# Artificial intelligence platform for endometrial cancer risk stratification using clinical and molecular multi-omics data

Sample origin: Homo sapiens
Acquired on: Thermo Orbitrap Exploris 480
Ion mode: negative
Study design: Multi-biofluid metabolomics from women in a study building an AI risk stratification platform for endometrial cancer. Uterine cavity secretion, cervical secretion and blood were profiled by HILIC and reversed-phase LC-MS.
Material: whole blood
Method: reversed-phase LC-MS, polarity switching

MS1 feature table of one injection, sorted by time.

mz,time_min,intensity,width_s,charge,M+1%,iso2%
265.181,8.18,1.5e6,6,-,-,-
389.307,8.18,1.2e6,11,-,-,-
317.248,8.18,9.5e5,5,-,-,-
816.575,8.19,1.5e6,3,1,54,-
483.311,8.19,1.2e6,7,-,-,-
321.244,8.19,6.5e5,5,-,-,-
554.301,8.21,5.3e6,6,-,-,-
369.265,8.21,2.7e6,3,-,-,-
468.273,8.21,2.4e6,4,-,-,-
361.275,8.21,1.6e6,5,-,-,-
375.290,8.21,1.5e6,3,-,-,-
556.299,8.21,1.4e6,7,1,52,-
469.317,8.21,1.2e6,4,-,-,-
355.249,8.21,8.3e5,22,-,-,-
135.895,8.21,7.0e5,26,-,-,-
339.254,8.21,6.2e5,3,-,-,-
519.273,8.22,5.5e6,5,1,30,-
897.572,8.22,2.5e6,5,1,45,-
224.069,8.22,2.3e6,5,-,-,-
1023.640,8.22,1.6e6,3,1,74,-
269.628,8.22,1.4e6,6,-,-,-
608.356,8.22,1.2e6,5,-,-,-
678.307,8.22,1.0e6,5,-,-,-
121.966,8.22,1.0e6,3,-,-,-
242.176,8.22,8.9e5,3,-,-,-
242.080,8.22,8.9e5,5,-,-,-
640.362,8.22,8.8e5,5,-,-,-
498.351,8.22,8.7e5,5,-,-,-
489.728,8.22,8.5e5,4,-,-,-
144.588,8.22,8.0e5,5,-,-,-
126.079,8.22,6.5e5,5,-,-,-
271.228,8.23,5.6e6,4,1,25,-
433.236,8.23,1.4e6,5,-,-,-
1083.660,8.23,1.3e6,5,1,56,-
459.252,8.23,9.2e5,4,-,-,-
111.009,8.23,8.5e5,9,-,-,-
122.077,8.23,7.6e5,3,-,-,-
285.243,8.23,6.0e5,6,-,-,-
554.326,8.24,3.7e6,4,1,41,-
136.892,8.24,1.7e6,18,-,-,-
634.408,8.24,1.2e6,4,-,-,-
766.502,8.24,9.5e5,3,-,-,-
297.234,8.24,6.5e5,4,-,-,-
357.183,8.24,6.2e5,10,-,-,-
614.345,8.24,6.1e5,3,-,-,-
628.362,8.25,5.5e6,4,1,46,-
716.487,8.25,4.5e6,4,1,38,-
521.348,8.25,3.8e6,4,1,30,-
191.020,8.25,3.4e6,14,-,-,-
528.273,8.25,2.2e6,3,-,-,-
1059.661,8.25,1.4e6,5,1,76,-
241.217,8.25,1.4e6,7,-,-,-
600.203,8.25,1.1e6,4,-,-,-
189.128,8.25,9.3e5,3,-,-,-
457.333,8.25,8.1e5,8,-,-,-
425.291,8.25,7.5e5,19,-,-,-
526.316,8.25,6.9e5,3,-,-,-
1000.683,8.25,6.2e5,3,-,-,-
266.519,8.25,6.0e5,13,-,-,-
116.928,8.26,5.6e6,11,-,-,-
660.349,8.26,3.5e6,7,-,-,-
543.390,8.26,2.5e6,4,-,-,-
361.238,8.26,2.1e6,18,-,-,-
968.585,8.26,2.0e6,3,-,-,-
582.281,8.26,1.5e6,3,-,-,-
595.384,8.26,1.2e6,4,-,-,-
256.132,8.26,1.1e6,15,-,-,-
367.249,8.26,9.2e5,13,-,-,-
483.728,8.26,7.8e5,5,-,-,-
543.304,8.26,7.7e5,3,-,-,-
423.275,8.26,5.9e5,13,-,-,-
164.895,8.26,5.9e5,35,-,-,-
83.025,8.27,6.7e6,9,-,-,-
512.960,8.27,3.0e6,4,-,-,-
433.296,8.27,2.6e6,6,-,-,-
293.248,8.27,1.9e6,5,-,-,-
203.180,8.27,1.6e6,3,-,-,-
357.264,8.27,1.6e6,12,-,-,-
512.250,8.27,1.2e6,5,-,-,-
419.280,8.27,6.4e5,7,-,-,-
349.238,8.28,5.5e6,12,1,23,-
457.316,8.28,4.2e6,5,1,29,-
235.170,8.28,2.9e6,3,-,-,-
326.241,8.28,1.1e6,10,-,-,-
490.294,8.28,7.9e5,3,-,-,-
957.594,8.28,6.7e5,3,-,-,-
338.242,8.29,1.1e6,17,-,-,-
73.029,8.29,9.8e5,17,-,-,-
84.991,8.29,9.7e5,3,-,-,-
251.238,8.29,7.4e5,6,-,-,-
119.071,8.29,7.2e5,3,-,-,-
464.314,8.29,7.0e5,5,-,-,-
321.243,8.29,7.0e5,5,-,-,-
368.162,8.29,6.5e5,13,-,-,-
558.281,8.31,6.1e6,4,1,33,-
953.562,8.31,5.8e6,3,1,49,14
471.348,8.31,2.8e6,7,1,33,-
975.544,8.31,2.6e6,3,1,63,-
576.203,8.31,2.6e6,4,1,36,-
196.038,8.31,1.2e6,3,-,-,-
249.149,8.31,9.4e5,3,-,-,-
1045.624,8.31,8.1e5,4,1,45,-
242.176,8.31,6.0e5,7,-,-,-
325.238,8.32,6.2e6,9,-,-,-
561.255,8.32,5.5e6,4,1,30,-
405.264,8.32,5.4e6,4,1,31,-
375.254,8.32,3.0e6,4,1,24,-
483.369,8.32,2.6e6,7,1,31,-
287.612,8.32,1.3e6,4,-,-,-
544.265,8.32,1.3e6,5,-,-,-
577.374,8.32,1.1e6,5,-,-,-
534.234,8.32,1.1e6,5,1,50,-
499.363,8.32,1.0e6,8,-,-,-
329.249,8.32,9.3e5,4,-,-,-
263.165,8.32,7.6e5,4,-,-,-
280.116,8.32,7.5e5,11,-,-,-
212.849,8.32,6.6e5,39,-,-,-
246.576,8.32,6.4e5,15,-,-,-
387.254,8.33,4.6e6,7,1,26,-
742.502,8.33,2.4e6,3,1,47,-
349.148,8.33,9.4e5,5,-,-,-
395.280,8.33,8.4e5,9,-,-,-
983.609,8.33,7.8e5,2,-,-,-
722.437,8.33,7.7e5,3,-,-,-
180.860,8.33,7.6e5,23,-,-,-
291.158,8.33,7.6e5,3,-,-,-
340.162,8.33,6.0e5,7,-,-,-
492.309,8.34,6.6e6,4,1,29,6
116.928,8.34,6.4e6,11,-,-,-
407.280,8.34,4.1e6,7,-,-,-
305.173,8.34,2.7e6,3,-,-,-
263.628,8.34,1.8e6,9,2,31,-
425.327,8.34,1.6e6,5,-,-,-
569.320,8.34,8.0e5,3,-,-,-
267.233,8.34,7.2e5,3,-,-,-
161.914,8.35,9.7e5,8,-,-,-
293.212,8.36,4.4e6,4,1,17,-
580.317,8.36,2.2e6,5,-,-,-
768.517,8.36,1.4e6,3,-,-,-
283.137,8.36,6.6e5,6,-,-,-
362.242,8.36,6.6e5,21,-,-,-
590.346,8.37,6.6e6,3,1,32,-
337.238,8.37,5.1e6,17,-,-,-
409.296,8.37,2.6e6,5,1,28,-
477.321,8.37,2.5e6,27,-,-,-
317.248,8.37,1.2e6,5,-,-,-
327.218,8.37,1.1e6,6,-,-,-
437.290,8.37,7.6e5,5,-,-,-
285.207,8.37,7.1e5,7,-,-,-
1099.693,8.38,4.1e6,3,1,46,13
380.257,8.38,2.5e6,4,-,-,-
1073.677,8.38,7.7e5,6,1,77,-
134.895,8.39,4.4e6,27,-,-,-
971.609,8.39,1.3e6,3,1,51,-
637.352,8.39,1.1e6,6,-,-,-
858.585,8.39,1.0e6,4,1,53,-
1052.651,8.39,8.7e5,6,-,-,-
232.059,8.39,6.9e5,15,-,-,-
530.302,8.40,6.3e6,12,-,-,-
115.076,8.40,5.1e6,9,-,-,-
557.353,8.40,3.9e6,4,-,-,-
242.080,8.40,2.4e6,3,-,-,-
1035.662,8.40,1.2e6,5,-,-,-
980.659,8.40,1.2e6,4,1,77,-
616.362,8.40,1.0e6,3,-,-,-
496.276,8.40,1.0e6,4,-,-,-
239.165,8.40,7.6e5,4,-,-,-
457.296,8.40,7.3e5,13,-,-,-
498.352,8.40,6.1e5,10,-,-,-
485.327,8.42,6.7e6,8,1,27,-
237.186,8.42,2.9e6,3,1,19,-
532.299,8.42,2.2e6,5,-,-,-
718.502,8.42,2.0e6,4,1,44,-
319.227,8.42,1.7e6,4,-,-,-
375.290,8.42,1.4e6,4,-,-,-
471.728,8.42,8.3e5,12,2,41,-
317.212,8.42,6.5e5,11,-,-,-
477.727,8.42,6.4e5,4,-,-,-
976.642,8.42,6.1e5,3,-,-,-
385.259,8.43,3.8e6,4,1,18,-
213.186,8.43,3.8e6,6,1,16,-
467.316,8.43,3.2e6,3,1,34,-
636.349,8.43,3.0e6,7,-,-,-
744.517,8.43,1.2e6,2,-,-,-
490.330,8.43,1.2e6,4,-,-,-
464.278,8.43,9.2e5,5,-,-,-
379.216,8.43,6.2e5,6,-,-,-
565.373,8.43,5.8e5,12,-,-,-
271.228,8.44,5.0e6,3,1,21,-
564.367,8.44,9.7e5,3,-,-,-
622.333,8.44,8.9e5,3,-,-,-
706.501,8.44,8.6e5,3,-,-,-
491.337,8.44,6.8e5,7,-,-,-
146.966,8.45,5.6e6,3,-,-,-
89.024,8.45,4.8e6,8,-,-,-
361.187,8.45,3.4e6,3,1,25,-
294.619,8.45,3.0e6,5,2,31,-
997.624,8.45,1.6e6,3,-,-,-
331.264,8.45,1.6e6,3,-,-,-
307.264,8.45,8.6e5,3,-,-,-
475.343,8.45,6.8e5,5,-,-,-
958.674,8.45,6.1e5,5,-,-,-
439.343,8.46,6.1e6,5,1,35,-
469.333,8.46,3.4e6,5,1,33,-
417.337,8.46,2.0e6,5,1,25,-
347.171,8.46,1.6e6,3,-,-,-
321.243,8.46,1.5e6,6,-,-,-
273.186,8.46,1.1e6,3,-,-,-
479.283,8.46,8.4e5,4,-,-,-
569.405,8.46,7.0e5,11,-,-,-
373.238,8.46,6.1e5,22,-,-,-
507.329,8.47,6.0e6,3,-,-,-
431.316,8.47,3.3e6,3,1,38,-
491.283,8.47,3.1e6,5,1,37,-
452.310,8.47,1.0e6,6,-,-,-
347.259,8.47,6.5e5,6,-,-,-
550.383,8.47,5.7e5,15,-,-,-
293.212,8.48,4.0e6,5,1,21,-
720.518,8.48,2.3e6,4,-,-,-
531.305,8.48,1.9e6,7,-,-,-
120.078,8.48,6.6e5,6,-,-,-
558.268,8.49,3.5e6,4,1,28,-
281.173,8.49,2.8e6,5,-,-,-
523.364,8.49,2.1e6,7,1,32,-
451.307,8.49,1.9e6,9,-,-,-
381.264,8.49,1.6e6,5,-,-,-
267.157,8.49,1.2e6,3,-,-,-
433.332,8.49,1.2e6,7,-,-,-
410.239,8.49,8.7e5,7,-,-,-
220.147,8.49,7.5e5,5,-,-,-
366.273,8.51,3.1e6,4,-,-,-
549.379,8.51,2.0e6,36,-,-,-
421.331,8.51,1.3e6,5,-,-,-
503.337,8.51,1.3e6,15,-,-,-
439.306,8.51,1.2e6,5,-,-,-
383.280,8.51,7.5e5,6,-,-,-
547.364,8.51,7.1e5,14,-,-,-
623.452,8.51,6.3e5,7,-,-,-
495.272,8.52,6.5e6,5,1,32,-
89.024,8.52,5.9e6,11,-,-,-
460.283,8.52,4.1e6,3,1,42,-
584.358,8.52,1.7e6,4,-,-,-
435.251,8.52,1.5e6,10,-,-,-
287.223,8.52,1.4e6,4,-,-,-
654.307,8.52,1.3e6,6,1,57,-
242.176,8.52,1.1e6,4,-,-,-
160.893,8.52,1.1e6,9,-,-,-
421.296,8.52,1.0e6,18,-,-,-
567.390,8.52,1.0e6,7,-,-,-
236.105,8.52,8.8e5,10,-,-,-
391.225,8.52,8.6e5,4,-,-,-
134.047,8.52,6.5e5,5,-,-,-
460.315,8.52,6.1e5,16,-,-,-
505.353,8.53,5.5e6,8,1,39,-
224.069,8.53,3.9e6,7,-,-,-
243.196,8.53,3.7e6,3,-,-,-
562.956,8.53,2.2e6,3,-,-,-
610.408,8.53,1.6e6,5,-,-,-
579.390,8.53,1.4e6,3,-,-,-
138.588,8.53,1.1e6,5,-,-,-
616.361,8.53,1.0e6,7,-,-,-
120.079,8.53,9.0e5,4,-,-,-
198.942,8.53,6.4e5,5,-,-,-
165.019,8.53,5.9e5,4,-,-,-
116.928,8.54,6.0e6,4,-,-,-
409.236,8.54,2.4e6,6,-,-,-
975.640,8.54,2.1e6,5,1,49,-
1035.661,8.54,1.9e6,5,1,57,-
630.377,8.54,1.5e6,3,-,-,-
116.632,8.54,1.1e6,5,-,-,-
792.573,8.54,6.1e5,5,-,-,-
1050.608,8.54,6.1e5,3,-,-,-
351.163,8.55,5.6e6,4,1,17,-
549.289,8.55,1.4e6,4,-,-,-
211.134,8.55,9.2e5,3,-,-,-
472.230,8.55,7.6e5,4,-,-,-
744.517,8.56,2.6e6,3,-,-,-
259.191,8.56,7.3e5,3,-,-,-
239.059,8.57,3.3e6,3,-,-,-
760.480,8.57,2.2e6,5,1,53,-
319.227,8.57,1.8e6,3,-,-,-
327.254,8.57,1.3e6,5,-,-,-
165.041,8.57,1.2e6,3,-,-,-
371.280,8.57,9.9e5,4,-,-,-
1061.677,8.57,7.0e5,5,-,-,-
478.326,8.57,6.7e5,14,-,-,-
135.895,8.57,6.5e5,19,-,-,-
521.288,8.58,3.4e6,4,1,29,-
224.028,8.58,1.3e6,3,-,-,-
1027.671,8.58,8.9e5,3,-,-,-
498.929,8.58,6.7e5,10,-,-,-
126.583,8.58,5.9e5,3,-,-,-
161.894,8.58,5.8e5,13,-,-,-
443.337,8.58,5.7e5,3,-,-,-
786.495,8.59,6.1e6,4,1,43,17
284.223,8.59,5.3e6,4,1,20,-
770.534,8.59,1.9e6,4,1,61,-
271.228,8.59,1.5e6,3,-,-,-
947.609,8.59,1.4e6,5,1,80,-
205.196,8.59,1.4e6,4,-,-,-
405.301,8.59,1.1e6,4,-,-,-
636.424,8.59,6.9e5,5,-,-,-
435.348,8.59,6.0e5,11,-,-,-
746.533,8.61,6.6e6,3,1,48,-
551.395,8.61,5.5e6,5,1,39,-
973.625,8.61,5.2e6,4,1,66,-
321.280,8.61,3.9e6,3,-,-,-
345.243,8.61,2.8e6,3,-,-,-
299.202,8.61,2.4e6,5,-,-,-
347.259,8.61,1.1e6,3,-,-,-
552.203,8.61,9.5e5,3,-,-,-
219.175,8.61,9.3e5,7,-,-,-
1087.693,8.61,8.1e5,5,-,-,-
428.265,8.61,6.0e5,3,-,-,-
638.277,8.61,5.8e5,5,-,-,-
487.342,8.62,5.2e6,17,1,36,-
556.317,8.62,3.9e6,6,-,-,-
886.616,8.62,2.9e6,3,1,56,-
818.501,8.62,1.5e6,5,1,38,-
397.296,8.62,1.3e6,5,-,-,-
860.600,8.62,8.5e5,5,-,-,-
792.484,8.62,8.5e5,5,-,-,-
456.341,8.62,7.8e5,8,-,-,-
325.275,8.63,2.4e6,4,-,-,-
662.364,8.63,1.3e6,7,1,50,-
452.310,8.63,8.5e5,4,-,-,-
984.688,8.63,7.0e5,9,1,68,-
433.332,8.63,6.7e5,7,-,-,-
485.327,8.64,3.6e6,5,1,34,-
132.923,8.64,2.8e6,33,-,-,-
411.290,8.64,2.7e6,4,1,38,-
251.201,8.64,2.0e6,3,-,-,-
451.307,8.64,1.4e6,9,-,-,-
884.601,8.64,1.3e6,3,-,-,-
343.264,8.64,8.3e5,16,-,-,-
527.339,8.64,7.2e5,10,-,-,-
418.341,8.64,6.4e5,16,-,-,-
311.223,8.65,3.1e6,4,-,-,-
415.285,8.65,2.7e6,19,1,29,-
441.358,8.65,1.8e6,5,-,-,-
578.346,8.65,1.4e6,14,1,35,-
503.337,8.65,1.3e6,11,-,-,-
445.369,8.65,1.1e6,3,-,-,-
636.349,8.65,6.3e5,9,-,-,-
283.228,8.65,6.0e5,5,-,-,-
999.641,8.66,5.2e6,3,1,51,17
469.332,8.66,4.5e6,4,1,38,-
263.202,8.66,2.7e6,4,-,-,-
471.349,8.66,1.2e6,5,-,-,-
373.274,8.66,8.5e5,4,-,-,-
232.059,8.66,7.7e5,17,-,-,-
986.703,8.66,5.8e5,5,1,65,-
419.353,8.67,3.4e6,4,1,28,-
492.333,8.67,2.9e6,3,-,-,-
531.369,8.67,2.6e6,23,-,-,-
598.372,8.67,2.0e6,5,-,-,-
563.271,8.67,1.9e6,4,-,-,-
185.118,8.67,1.8e6,10,-,-,-
592.362,8.67,1.8e6,3,1,32,-
243.196,8.67,1.7e6,4,-,-,-
578.219,8.67,1.7e6,3,1,31,-
307.264,8.67,1.7e6,4,-,-,-
1025.656,8.67,1.6e6,3,-,-,-
560.296,8.67,1.6e6,3,-,-,-
526.339,8.67,1.3e6,8,-,-,-
987.642,8.67,1.3e6,3,-,-,-
212.849,8.67,7.2e5,15,-,-,-
609.352,8.68,2.1e6,4,-,-,-
537.325,8.68,1.8e6,5,1,32,-
441.322,8.68,1.5e6,5,-,-,-
772.549,8.68,8.8e5,3,-,-,-
559.399,8.68,6.9e5,6,-,-,-
445.332,8.68,6.6e5,11,-,-,-
720.518,8.69,2.5e6,4,1,43,-
421.369,8.69,1.9e6,5,1,34,-
307.189,8.69,1.8e6,3,-,-,-
237.186,8.69,1.5e6,7,-,-,-
353.179,8.69,1.4e6,4,-,-,-
291.196,8.69,1.4e6,4,-,-,-
467.365,8.69,1.4e6,5,-,-,-
122.985,8.69,6.6e5,3,-,-,-
432.275,8.69,6.4e5,3,-,-,-
287.223,8.71,2.6e6,6,1,23,-
541.326,8.72,6.4e6,3,1,23,-
325.217,8.72,3.7e6,3,1,28,-
524.336,8.72,3.1e6,4,1,37,-
546.320,8.72,1.8e6,3,-,-,-
511.400,8.72,1.6e6,4,1,38,-
215.165,8.72,1.2e6,3,-,-,-
514.307,8.72,1.1e6,3,-,-,-
100.040,8.72,7.5e5,18,-,-,-
844.601,8.72,6.8e5,9,-,-,-
577.411,8.72,5.8e5,17,-,-,-
321.243,8.73,4.5e6,3,1,25,-
146.966,8.73,3.5e6,17,-,-,-
269.212,8.73,3.2e6,8,-,-,-
496.304,8.73,1.5e6,3,-,-,-
329.233,8.73,1.2e6,3,-,-,-
537.380,8.73,8.2e5,10,-,-,-
300.005,8.73,6.6e5,19,-,-,-
